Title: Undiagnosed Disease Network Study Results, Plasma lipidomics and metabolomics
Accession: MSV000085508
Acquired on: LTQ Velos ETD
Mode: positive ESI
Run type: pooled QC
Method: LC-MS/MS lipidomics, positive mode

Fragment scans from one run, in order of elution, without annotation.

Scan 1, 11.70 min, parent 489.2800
strong (>30%): 317.040 377.046 471.346 472.249
medium (5-30%): 335.156 359.251 401.241 415.288 429.215 431.147 443.300 445.358 453.467 454.347 457.390 470.458 480.865
weak (<5%): 255.111 269.164 277.131 331.303 373.079

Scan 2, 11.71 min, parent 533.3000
strong (>30%): 515.446
medium (5-30%): 255.127 327.272 343.217 347.318 403.241 405.367 417.230 419.367 435.319 445.323 457.333 473.216 475.201 487.338 489.441 497.436 498.403 514.558 516.315 524.832
weak (<5%): 391.363

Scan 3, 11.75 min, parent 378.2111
strong (>30%): 97.121 99.059 113.045 115.111 123.131 141.069 157.114 248.140 360.257 361.219
medium (5-30%): 111.012 121.120 137.060 155.085 159.189 318.225 319.308 320.330 334.354 342.147 343.225 359.316

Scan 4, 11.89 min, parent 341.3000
strong (>30%): 97.098 267.250 285.251
medium (5-30%): 83.089 95.083 109.094 111.094 123.075 125.080 137.122 165.146 183.037 209.124 249.224 253.127 281.276 295.260 305.211 323.167
weak (<5%): 153.038 179.219 283.161

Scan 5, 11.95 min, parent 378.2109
strong (>30%): 115.084 360.326 361.311
medium (5-30%): 85.117 95.030 101.131 113.109 123.128 131.134 137.103 141.180 142.171 155.148 157.104 231.139 247.291 248.174 315.363 318.285 319.272 343.229 359.392

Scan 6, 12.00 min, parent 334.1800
strong (>30%): 97.130 101.061 171.085 316.220 317.150
medium (5-30%): 99.080 109.122 111.030 113.148 115.082 131.073 139.136 141.094 149.137 155.075 167.086 169.156 257.117 270.969 274.247 298.154 299.229

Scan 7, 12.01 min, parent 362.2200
strong (>30%): 344.356 345.183
medium (5-30%): 99.049 101.057 111.097 113.048 115.039 123.097 141.087 157.084 271.149 302.093 316.270 327.159
weak (<5%): 181.186 232.204 311.232 317.176 334.354

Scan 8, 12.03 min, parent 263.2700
strong (>30%): 132.138
medium (5-30%): 104.992 245.152
weak (<5%): 245.116 245.225

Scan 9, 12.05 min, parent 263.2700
strong (>30%): 132.155
medium (5-30%): 245.179

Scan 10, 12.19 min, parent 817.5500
strong (>30%): 576.302 632.303
medium (5-30%): 219.186 688.351

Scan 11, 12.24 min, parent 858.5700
strong (>30%): 640.401 643.545 696.584 700.530 773.323 798.653 822.493 826.664 840.647 849.744
medium (5-30%): 492.169 585.422 728.713 740.694 754.395 768.678 770.564 784.545 797.892 805.678 815.803 828.675

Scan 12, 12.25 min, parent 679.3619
strong (>30%): 549.395 619.482 661.459 662.566
medium (5-30%): 363.281 395.211 421.275 435.352 477.365 479.330 493.385 507.455 509.333 565.298 579.512 591.513 593.593 605.442 621.300 623.501 635.486 644.486

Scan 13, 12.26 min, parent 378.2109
strong (>30%): 97.059 99.038 115.134 157.159 248.215 360.350 361.277
medium (5-30%): 101.063 113.051 123.147 137.061 141.140 155.116 159.099 169.182 231.229 318.089 322.233 332.348 336.171 342.407 343.230

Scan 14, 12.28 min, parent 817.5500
strong (>30%): 576.307 632.394
medium (5-30%): 219.179 631.430 688.333

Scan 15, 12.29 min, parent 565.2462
strong (>30%): 104.107
medium (5-30%): 184.073 215.143 223.051 271.205 279.114 335.176 453.122 509.184 565.246
weak (<5%): 105.110 125.000 377.090

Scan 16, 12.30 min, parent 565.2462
strong (>30%): 509.174
medium (5-30%): 271.182 279.068 335.175 453.085 547.358
weak (<5%): 215.087

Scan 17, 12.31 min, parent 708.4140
strong (>30%): 578.397 621.440 648.405 663.630 673.291 689.881 690.561 691.514
medium (5-30%): 420.283 450.342 463.420 538.326 550.477 577.575 594.474 620.493 632.203 645.596 647.580 650.523 655.500 662.628

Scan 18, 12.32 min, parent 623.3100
strong (>30%): 433.153 434.156 623.315
medium (5-30%): 147.117 244.997 377.090 435.159
weak (<5%): 148.120 189.163 295.109 296.112 321.028 378.094 566.251

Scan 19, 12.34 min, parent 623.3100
strong (>30%): 566.295 567.271 623.312
medium (5-30%): 242.203 271.217 272.208 335.118 336.193 337.180 434.146 510.253 511.217 565.363
weak (<5%): 241.189 243.229 273.168 433.171 509.285

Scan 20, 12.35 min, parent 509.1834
strong (>30%): 453.159
medium (5-30%): 223.010 279.135 460.178 491.381
weak (<5%): 397.111

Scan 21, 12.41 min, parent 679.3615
strong (>30%): 549.319 619.404 661.410 662.553
medium (5-30%): 349.324 435.255 449.130 475.384 477.249 491.231 493.316 563.249 565.403 579.386 591.183 603.381 605.333 621.460 623.589 633.509 635.453 649.593

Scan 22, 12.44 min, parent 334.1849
strong (>30%): 101.077 316.281 317.203
medium (5-30%): 99.059 109.123 111.140 113.146 139.135 149.098 157.097 167.133 169.172 171.033 187.142 203.189 204.186 215.219 256.952 271.318 274.290 298.242 299.190

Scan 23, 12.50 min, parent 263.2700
strong (>30%): 132.138
medium (5-30%): 104.992 245.153
weak (<5%): 245.225

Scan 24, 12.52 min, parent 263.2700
strong (>30%): 132.083
medium (5-30%): 245.132

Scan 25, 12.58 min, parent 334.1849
strong (>30%): 97.052 101.054 169.183 316.099 317.208
medium (5-30%): 99.092 111.122 113.127 115.028 123.135 149.098 155.169 157.107 167.144 171.203 187.205 215.140 257.219 274.234 288.279 298.306 299.186

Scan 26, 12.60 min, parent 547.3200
strong (>30%): 529.421 530.276
medium (5-30%): 295.222 305.277 341.231 373.152 417.194 433.197 447.272 459.291 471.357 473.266 487.173 489.309 501.404 503.283 511.170 512.328 528.622 538.229
weak (<5%): 361.262 401.207

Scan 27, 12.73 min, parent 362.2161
strong (>30%): 344.252 345.249
medium (5-30%): 95.033 97.067 99.113 111.113 113.004 115.138 123.145 157.160 171.183 181.224 232.173 260.172 287.278 302.221 305.215 306.209 317.165 326.232 327.249 343.290

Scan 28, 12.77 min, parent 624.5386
strong (>30%): 327.219 467.349
medium (5-30%): 177.100 221.135 273.180 607.511
weak (<5%): 606.524

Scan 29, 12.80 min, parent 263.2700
strong (>30%): 132.138
medium (5-30%): 104.992 245.153
weak (<5%): 245.117 245.226

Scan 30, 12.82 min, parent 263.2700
strong (>30%): 132.171
medium (5-30%): 245.158

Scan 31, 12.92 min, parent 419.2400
strong (>30%): 127.162 275.138 293.209 401.281 402.172
medium (5-30%): 85.087 113.138 123.106 141.182 148.999 261.213 319.213 331.249 343.219 345.326 357.292 359.226 361.184 363.145 373.280 375.325 383.339

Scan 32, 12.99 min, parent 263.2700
strong (>30%): 132.138
medium (5-30%): 104.992 245.153 245.226
weak (<5%): 245.116

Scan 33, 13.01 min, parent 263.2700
strong (>30%): 132.122
medium (5-30%): 245.218

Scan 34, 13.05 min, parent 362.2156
strong (>30%): 344.287 345.188 362.219
medium (5-30%): 97.105 99.023 101.104 109.145 111.036 113.065 115.022 157.080 302.186 326.370 327.262 343.073
weak (<5%): 132.141 137.138 143.011 153.113 243.275 260.279 303.102

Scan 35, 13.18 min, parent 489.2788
strong (>30%): 377.086 471.284 472.276 480.803
medium (5-30%): 123.111 283.189 297.301 317.181 347.353 359.186 401.205 415.294 429.283 431.326 433.261 443.527 445.083 453.367 454.297 457.370
weak (<5%): 399.183 427.252

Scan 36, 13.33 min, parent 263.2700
strong (>30%): 132.138
medium (5-30%): 104.992 245.152
weak (<5%): 245.116 245.225

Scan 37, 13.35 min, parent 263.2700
strong (>30%): 132.092
medium (5-30%): 245.197

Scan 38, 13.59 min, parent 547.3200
strong (>30%): 528.639 529.436 530.316
medium (5-30%): 269.190 311.202 347.350 357.073 375.260 417.214 433.209 435.291 459.309 471.338 473.290 487.176 489.294 501.432 503.401 510.931 511.680 512.324 538.733

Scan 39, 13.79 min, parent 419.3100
strong (>30%): 127.153 275.158 401.324
medium (5-30%): 85.117 113.123 141.148 149.041 261.246 289.186 293.147 307.172 331.359 359.226 363.118 383.373 402.268
weak (<5%): 265.326 361.284 384.213

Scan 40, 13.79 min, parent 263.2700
strong (>30%): 132.138
medium (5-30%): 104.992 245.153
weak (<5%): 245.117 245.226

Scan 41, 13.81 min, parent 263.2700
strong (>30%): 132.120
medium (5-30%): 245.256

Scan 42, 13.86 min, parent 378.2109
strong (>30%): 97.041 99.048 111.090 115.042 248.140 360.223 361.254
medium (5-30%): 85.025 109.078 113.015 123.084 124.143 141.105 157.093 171.168 231.107 290.174 318.294 332.312 342.273 343.244 359.288

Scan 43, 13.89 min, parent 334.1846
strong (>30%): 115.095 316.209 317.159
medium (5-30%): 99.077 101.024 111.104 113.139 123.107 149.062 157.096 167.133 169.161 171.124 183.225 204.979 215.219 247.260 274.185 288.240 298.336 299.277 306.303

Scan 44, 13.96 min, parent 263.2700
strong (>30%): 132.138
medium (5-30%): 104.992 245.153
weak (<5%): 245.226

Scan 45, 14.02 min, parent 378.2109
strong (>30%): 97.066 99.057 113.030 115.035 157.090 248.175 360.245 361.201
medium (5-30%): 95.000 101.078 109.122 111.132 122.997 139.171 140.993 142.058 231.151 317.988 336.149 342.047 343.185 359.371

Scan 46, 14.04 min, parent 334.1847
strong (>30%): 316.218 317.220
medium (5-30%): 99.064 101.093 109.014 111.087 113.064 115.079 123.067 130.995 149.082 153.130 156.911 167.115 169.197 171.114 187.107 215.134 225.033 274.270 299.118 306.344

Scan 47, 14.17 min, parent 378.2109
strong (>30%): 97.092 99.033 115.156 157.042 360.248 361.194
medium (5-30%): 85.039 101.065 111.095 113.108 123.074 141.122 142.100 154.987 159.115 248.211 290.188 311.099 318.229 320.204 342.295 359.301

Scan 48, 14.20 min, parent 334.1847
strong (>30%): 97.096 101.072 316.302 317.214
medium (5-30%): 99.139 109.081 111.137 113.130 115.154 123.152 131.027 155.176 157.154 167.057 169.136 171.174 202.192 204.076 215.142 274.223 288.101 299.296

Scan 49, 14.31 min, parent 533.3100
strong (>30%): 473.163 515.419 516.347 524.780
medium (5-30%): 123.065 255.008 321.242 327.246 343.154 345.266 403.265 433.225 445.187 457.342 459.381 475.273 477.285 487.231 497.314 498.167 501.240 514.541

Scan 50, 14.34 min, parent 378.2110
strong (>30%): 99.004 113.143 115.128 157.126 360.284 361.284
medium (5-30%): 95.128 101.026 109.121 111.067 139.099 141.128 142.080 155.048 248.211 286.976 290.127 311.192 318.180 320.294 334.227 343.183

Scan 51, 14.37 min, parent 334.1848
strong (>30%): 97.043 101.114 114.978 316.212 317.178
medium (5-30%): 99.067 109.082 111.092 113.095 139.065 149.137 156.981 167.106 169.123 171.062 215.159 257.184 274.094 275.054 278.249 290.274 299.198

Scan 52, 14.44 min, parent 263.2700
strong (>30%): 132.138
medium (5-30%): 104.992 245.153

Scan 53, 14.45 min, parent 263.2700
strong (>30%): 132.128
medium (5-30%): 245.181

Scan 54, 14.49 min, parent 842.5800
strong (>30%): 521.291 712.412 757.420 768.535 783.554 796.690 824.564 825.464
medium (5-30%): 412.133 495.445 508.318 580.266 583.138 654.535 668.330 691.342 710.599 726.493 730.520 791.124 810.863 812.859

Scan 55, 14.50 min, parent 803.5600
strong (>30%): 219.174 220.177
medium (5-30%): 184.073 221.180

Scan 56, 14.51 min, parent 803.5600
strong (>30%): 219.144 220.130 786.530
medium (5-30%): 203.107 221.128 729.956 730.622 784.732 785.750

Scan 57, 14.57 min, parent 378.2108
strong (>30%): 99.049 101.058 111.086 113.103 115.087 248.133 360.272 361.202
medium (5-30%): 109.109 123.114 137.118 141.123 142.123 153.128 157.079 192.165 195.120 315.212 318.185 320.234 332.316 343.251

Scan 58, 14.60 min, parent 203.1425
strong (>30%): 143.082 161.071 161.980 175.199 185.036
medium (5-30%): 111.142 119.112 121.116 123.120 133.163 145.126 146.983 157.178 159.178 167.086 188.240 200.133
weak (<5%): 97.134

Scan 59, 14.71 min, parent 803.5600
strong (>30%): 219.170 220.185 785.757 786.677
medium (5-30%): 184.056 221.148 413.367 561.370 673.569 683.610 729.652 730.560 743.606 784.580
weak (<5%): 203.076 615.455 745.558 771.588

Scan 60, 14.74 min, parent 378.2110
strong (>30%): 99.099 113.134 115.122 157.127 360.180 361.182
medium (5-30%): 85.041 97.077 101.117 111.123 123.082 139.173 141.142 142.110 155.181 191.246 248.192 301.232 318.186 342.324 343.198 369.685
